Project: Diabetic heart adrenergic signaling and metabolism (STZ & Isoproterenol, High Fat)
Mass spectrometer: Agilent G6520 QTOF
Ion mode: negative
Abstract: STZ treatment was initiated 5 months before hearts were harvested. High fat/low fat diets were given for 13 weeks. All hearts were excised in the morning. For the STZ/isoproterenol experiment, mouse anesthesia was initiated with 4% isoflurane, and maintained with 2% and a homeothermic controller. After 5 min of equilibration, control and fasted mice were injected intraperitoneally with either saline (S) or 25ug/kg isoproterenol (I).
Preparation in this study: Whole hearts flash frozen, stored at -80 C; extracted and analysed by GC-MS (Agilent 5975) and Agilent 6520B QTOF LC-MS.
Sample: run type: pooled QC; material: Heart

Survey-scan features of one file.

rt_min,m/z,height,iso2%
2.46,449.252,8.4e2,-
2.48,590.292,4.7e3,-
2.48,180.011,4.5e3,-
2.48,1105.703,4.2e3,-
2.48,958.582,4.2e3,-
2.48,1025.598,4.2e3,-
2.48,241.073,4.0e3,-
2.48,479.284,3.5e3,-
2.48,570.329,3.4e3,-
2.48,241.172,3.2e3,-
2.48,918.559,3.0e3,-
2.48,1027.602,2.4e3,-
2.48,465.278,2.2e3,-
2.48,296.070,2.2e3,-
2.48,243.186,1.8e3,-
2.48,491.220,1.8e3,-
2.48,592.324,1.3e3,-
2.48,762.493,1.3e3,-
2.48,434.964,1.1e3,-
2.50,496.265,4.6e3,-
2.50,277.050,4.4e3,-
2.50,596.369,3.9e3,-
2.50,492.293,3.4e3,-
2.50,974.615,2.5e3,-
2.50,332.046,2.3e3,-
2.50,239.156,2.3e3,-
2.50,516.291,1.6e3,-
2.50,451.264,1.5e3,-
2.50,636.331,1.5e3,-
2.50,466.298,1.2e3,-
2.50,571.324,1.1e3,-
2.50,430.968,1.1e3,-
2.50,546.297,8.3e2,-
2.51,634.362,3.8e3,-
2.51,431.202,3.4e3,-
2.51,572.326,1.6e3,-
2.51,534.291,1.5e3,-
2.51,597.364,1.3e3,-
2.51,227.057,1.0e3,-
2.53,467.179,2.3e3,-
2.53,493.193,1.6e3,-
2.53,215.155,1.6e3,-
2.53,521.225,1.5e3,-
2.53,612.354,1.4e3,-
2.53,794.923,9.6e2,-
2.53,536.348,8.5e2,-
2.55,610.384,2.3e3,-
2.55,263.034,1.6e3,-
2.55,136.885,1.1e3,-
2.55,191.067,9.2e2,-
2.58,116.956,1.3e3,-
2.58,253.079,8.9e2,-
2.60,187.125,2.2e3,-
2.61,112.045,2.9e3,-
2.61,872.549,9.9e2,-
2.63,172.950,2.4e3,-
2.63,480.954,8.9e2,-
2.65,642.534,1.1e3,-
2.65,191.063,1.1e3,-
2.65,519.095,9.8e2,-
2.65,505.178,9.3e2,-
2.66,868.537,8.8e2,-
2.68,848.473,3.8e3,-
2.68,851.475,1.0e3,-
2.68,463.276,1.0e3,-
2.68,592.341,9.4e2,-
2.68,411.096,9.0e2,-
2.70,265.030,1.3e3,-
2.70,864.447,8.5e2,-
2.71,248.963,1.4e3,-
2.71,271.084,1.1e3,-
2.71,159.094,1.1e3,-
2.71,258.910,1.1e3,-
2.71,380.962,9.3e2,-
2.71,465.114,9.0e2,-
2.73,282.028,2.2e3,-
2.73,322.981,1.4e3,-
2.73,141.010,1.4e3,-
2.73,283.097,1.3e3,-
2.73,845.643,8.5e2,-
2.75,850.471,1.9e3,-
2.75,514.276,1.6e3,-
2.76,154.940,1.6e3,-
2.76,578.310,1.4e3,-
2.76,303.050,1.1e3,-
2.76,749.513,9.6e2,-
2.76,237.087,9.0e2,-
2.78,304.051,2.1e3,-
2.78,200.047,1.8e3,-
2.78,168.975,1.0e3,-
2.79,301.010,2.0e3,-
2.81,289.051,1.2e3,-
2.81,495.101,1.1e3,-
2.81,465.321,1.1e3,-
2.81,896.596,8.5e2,-
2.83,401.087,1.3e3,-
2.83,479.336,1.1e3,-
2.84,110.020,2.8e3,-
2.84,303.055,9.7e2,-
2.86,599.210,2.4e3,-
2.86,640.176,2.3e3,77
2.86,253.082,1.2e3,-
2.86,656.151,8.4e2,-
2.88,326.097,3.9e3,-
2.88,598.192,3.8e3,-
2.88,600.203,2.5e3,-
2.88,1129.470,1.0e3,-
2.88,576.199,8.6e2,-
2.89,214.039,1.8e3,-
2.89,552.287,1.3e3,-
2.89,120.032,1.2e3,-
2.91,329.235,3.4e3,-
2.91,560.223,3.2e3,-
2.91,606.263,2.6e3,-
2.91,289.128,1.5e3,-
2.91,465.111,1.3e3,-
2.91,409.248,1.2e3,-
2.91,335.213,1.1e3,-
2.91,236.020,9.2e2,-
2.93,578.235,3.1e3,-
2.93,193.062,2.2e3,-
2.93,968.463,1.6e3,30
2.93,946.480,9.8e2,-
2.93,1131.476,8.8e2,-
2.93,548.257,8.6e2,-
2.94,522.244,3.8e3,-
2.94,351.207,3.3e3,-
2.94,395.238,3.2e3,-
2.94,1047.519,2.8e3,-
2.94,479.165,2.2e3,-
2.94,604.204,1.5e3,-
2.94,1087.484,1.2e3,48
2.94,794.517,1.1e3,-
2.94,152.030,8.7e2,-
2.96,266.079,3.0e3,-
2.96,351.209,2.9e3,-
2.96,406.144,2.2e3,-
2.96,561.224,1.2e3,-
2.96,179.172,1.1e3,-
2.98,1001.531,3.8e3,-
2.98,987.552,1.7e3,-
2.98,300.188,1.5e3,-
2.98,839.463,1.3e3,-
2.98,465.123,1.1e3,-
2.98,305.233,8.6e2,-
2.98,562.231,8.3e2,-
2.99,558.219,4.0e3,-
2.99,439.259,1.7e3,-
2.99,1023.519,1.4e3,-
2.99,140.008,1.3e3,-
2.99,988.550,1.0e3,-
2.99,513.294,1.0e3,-
2.99,237.087,9.2e2,-
3.01,412.952,4.7e3,-
3.01,1005.562,3.4e3,33
3.01,504.291,2.7e3,-
3.01,298.172,1.3e3,-
3.01,999.523,1.3e3,-
3.01,177.157,1.2e3,-
3.01,963.554,1.2e3,-
3.01,1009.536,8.9e2,-
3.01,594.189,8.8e2,-
3.01,327.105,8.5e2,-
3.03,367.208,3.9e3,18
3.03,498.244,3.1e3,-
3.03,977.533,2.5e3,-
3.03,815.462,2.1e3,-
3.03,168.980,1.8e3,-
3.03,282.027,1.2e3,-
3.03,484.270,1.1e3,-
3.03,578.317,1.0e3,-
3.03,426.244,8.9e2,-
3.04,241.063,3.0e3,-
3.04,377.223,2.2e3,-
3.04,411.228,2.1e3,-
3.04,979.546,1.9e3,-
3.04,520.241,1.9e3,-
3.04,469.272,1.8e3,-
3.04,499.262,1.4e3,-
3.06,323.177,4.6e3,-
3.06,163.054,3.8e3,-
3.06,534.222,2.9e3,-
3.06,443.115,2.0e3,-
3.06,455.258,1.8e3,-
3.06,709.352,1.6e3,-
3.06,937.543,1.4e3,-
3.06,407.148,1.2e3,-
3.06,223.075,1.1e3,-
3.06,939.550,9.4e2,-
3.08,450.266,3.9e3,-
3.08,474.246,3.4e3,-
3.08,506.308,2.5e3,-
3.08,289.129,2.2e3,-
3.08,957.563,2.0e3,-
3.08,955.548,1.6e3,-
3.08,953.532,1.5e3,-
3.08,530.284,1.4e3,-
3.08,931.552,1.2e3,-
3.08,915.551,1.2e3,-
3.08,544.287,8.9e2,-
